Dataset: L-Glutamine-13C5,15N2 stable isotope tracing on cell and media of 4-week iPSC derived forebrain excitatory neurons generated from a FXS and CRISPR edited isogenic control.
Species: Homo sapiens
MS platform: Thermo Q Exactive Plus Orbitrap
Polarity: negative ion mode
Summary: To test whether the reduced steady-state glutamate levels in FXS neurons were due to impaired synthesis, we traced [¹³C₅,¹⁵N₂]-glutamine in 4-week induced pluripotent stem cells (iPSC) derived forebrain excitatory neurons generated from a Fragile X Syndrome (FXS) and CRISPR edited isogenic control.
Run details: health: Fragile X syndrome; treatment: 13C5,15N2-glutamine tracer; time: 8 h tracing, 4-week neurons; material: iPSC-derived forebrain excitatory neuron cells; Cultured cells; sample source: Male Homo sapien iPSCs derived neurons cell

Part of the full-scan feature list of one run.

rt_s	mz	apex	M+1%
909	109.003	1.4e5	-
909	154.086	1.4e5	-
909	168.077	1.0e5	-
909	112.003	1.0e5	-
910	96.044	1.1e5	-
918	133.013	1.1e5	-
919	406.903	1.6e5	-
919	117.055	1.1e5	-
920	117.019	2.5e5	-
920	140.965	1.5e5	-
922	134.046	4.6e5	-
923	171.102	2.4e5	-
926	314.886	1.1e5	-
929	328.925	1.6e5	-
939	117.019	9.3e5	-
939	143.035	3.9e5	-
939	230.068	3.5e5	5
939	119.035	2.6e5	-
939	273.111	2.2e5	-
939	256.084	1.9e5	-
939	216.052	1.9e5	-
939	254.105	1.8e5	-
939	172.070	1.8e5	-
939	102.018	1.7e5	-
939	260.115	1.4e5	-
939	187.098	1.4e5	-
939	222.078	1.4e5	-
939	296.127	1.4e5	-
939	240.100	1.3e5	-
939	96.044	1.3e5	-
939	266.116	1.3e5	-
939	233.104	1.3e5	-
939	208.062	1.3e5	-
939	298.106	1.3e5	-
939	235.074	1.2e5	-
939	112.998	1.2e5	-
939	105.019	1.1e5	-
939	261.111	1.1e5	-
939	247.084	1.1e5	-
939	265.085	1.0e5	-
941	112.003	2.2e5	-
941	112.014	1.0e5	-
942	122.043	1.5e5	-
942	169.061	1.2e5	-
942	111.008	1.2e5	-
942	107.060	1.2e5	-
942	145.015	1.1e5	-
942	122.054	1.0e5	-
944	211.062	1.2e5	-
944	190.081	1.2e5	-
944	187.081	1.1e5	-
944	151.070	1.0e5	-
945	145.040	1.6e5	-
945	213.186	1.4e5	-
945	97.028	1.2e5	-
946	158.054	1.8e5	-
946	131.043	1.5e5	-
946	181.051	1.5e5	-
946	227.093	1.3e5	-
946	121.059	1.2e5	-
946	123.044	1.2e5	-
946	156.066	1.1e5	-
946	212.075	1.0e5	-
948	136.039	1.2e5	-
949	73.016	2.4e5	-
949	185.154	1.7e5	-
949	103.039	1.5e5	-
949	158.081	1.1e5	-
954	246.930	1.8e5	-
954	133.065	1.1e5	-
959	154.025	1.6e5	-
959	99.007	1.3e5	-
961	145.015	1.7e5	-
961	236.079	1.4e5	-
961	110.071	1.4e5	-
961	248.115	1.3e5	-
961	198.042	1.3e5	-
961	244.120	1.2e5	-
962	170.996	1.1e5	-
964	121.059	2.3e5	-
964	192.052	1.8e5	-
964	125.054	1.7e5	-
964	148.014	1.6e5	-
964	100.998	1.4e5	-
964	93.027	1.4e5	-
964	96.019	1.4e5	-
964	185.057	1.4e5	-
964	179.045	1.3e5	-
964	266.116	1.3e5	-
964	214.109	1.2e5	-
964	119.048	1.2e5	-
964	88.003	1.1e5	-
964	232.120	1.0e5	-
965	188.065	1.6e5	-
965	134.054	1.5e5	-
965	213.186	1.4e5	-
965	188.939	1.4e5	-
965	112.014	1.3e5	-
965	138.038	1.3e5	-
965	203.068	1.3e5	-
965	174.049	1.2e5	-
965	215.105	1.2e5	-
965	250.085	1.2e5	-
965	245.116	1.1e5	-
968	286.923	1.0e5	-
969	121.029	4.6e5	-
969	185.154	1.5e5	-
969	231.064	1.1e5	-
971	134.046	6.4e5	-
971	156.041	3.0e5	-
971	85.003	2.0e5	-
971	166.025	1.9e5	-
971	198.042	1.8e5	-
971	163.025	1.7e5	-
971	250.095	1.7e5	-
971	195.067	1.6e5	-
971	235.074	1.6e5	-
971	287.127	1.5e5	-
971	203.068	1.5e5	-
971	275.090	1.4e5	-
971	287.090	1.3e5	-
971	224.068	1.2e5	-
971	254.069	1.2e5	-
971	83.032	1.1e5	-
971	233.079	1.1e5	-
971	231.052	1.1e5	-
971	208.084	1.1e5	-
971	264.110	1.0e5	-
972	148.014	2.5e5	-
972	165.066	2.0e5	-
972	154.025	1.9e5	-
972	134.054	1.8e5	-
972	190.081	1.8e5	-
972	145.015	1.8e5	-
972	106.016	1.7e5	-
972	93.019	1.7e5	-
972	226.085	1.3e5	-
972	254.080	1.2e5	-
972	237.099	1.1e5	-
972	268.084	1.0e5	-
974	121.028	4.6e5	-
974	128.932	1.5e5	-
974	244.906	1.4e5	-
977	246.100	5.1e5	-
977	220.084	4.7e5	-
977	259.095	4.1e5	-
977	257.116	3.8e5	-
977	119.035	3.7e5	-
977	234.100	3.6e5	-
977	141.020	3.6e5	-
977	204.077	3.0e5	-
977	188.065	3.0e5	-
977	219.052	2.9e5	-
977	195.052	2.9e5	-
977	92.013	2.8e5	-
977	262.095	2.8e5	-
977	223.083	2.6e5	-
977	125.071	2.6e5	-
977	172.070	2.5e5	-
977	195.088	2.5e5	-
977	181.051	2.5e5	-
977	123.066	2.4e5	-
977	147.019	2.3e5	-
977	179.045	2.1e5	-
977	197.046	2.1e5	-
977	108.027	2.0e5	-
977	163.069	2.0e5	-
977	226.084	2.0e5	-
977	228.053	1.9e5	-
977	178.025	1.9e5	-
977	129.045	1.9e5	-
977	148.070	1.8e5	-
977	253.121	1.8e5	-
977	170.072	1.7e5	-
977	247.084	1.7e5	-
977	246.063	1.7e5	-
977	238.085	1.6e5	-
977	234.063	1.6e5	-
977	103.029	1.6e5	-
977	272.079	1.5e5	-
977	102.018	1.5e5	-
977	227.057	1.4e5	-
977	244.120	1.4e5	-
977	276.110	1.3e5	-
977	251.079	1.3e5	-
977	243.064	1.3e5	-
977	286.095	1.3e5	-
977	229.109	1.2e5	-
977	266.080	1.2e5	-
977	239.078	1.2e5	-
977	231.052	1.2e5	-
978	132.031	2.1e5	-
978	151.070	2.0e5	-
978	122.043	1.8e5	-
978	140.034	1.5e5	-
978	161.054	1.4e5	-
978	119.048	1.4e5	-
978	236.079	1.3e5	-
980	352.895	1.0e5	-
981	121.028	4.2e5	-
981	195.905	4.1e5	-
981	272.884	2.4e5	-
984	133.065	1.2e5	-
984	84.044	1.1e5	-
984	175.098	1.1e5	-
984	162.055	1.1e5	-
987	225.053	1.0e5	-
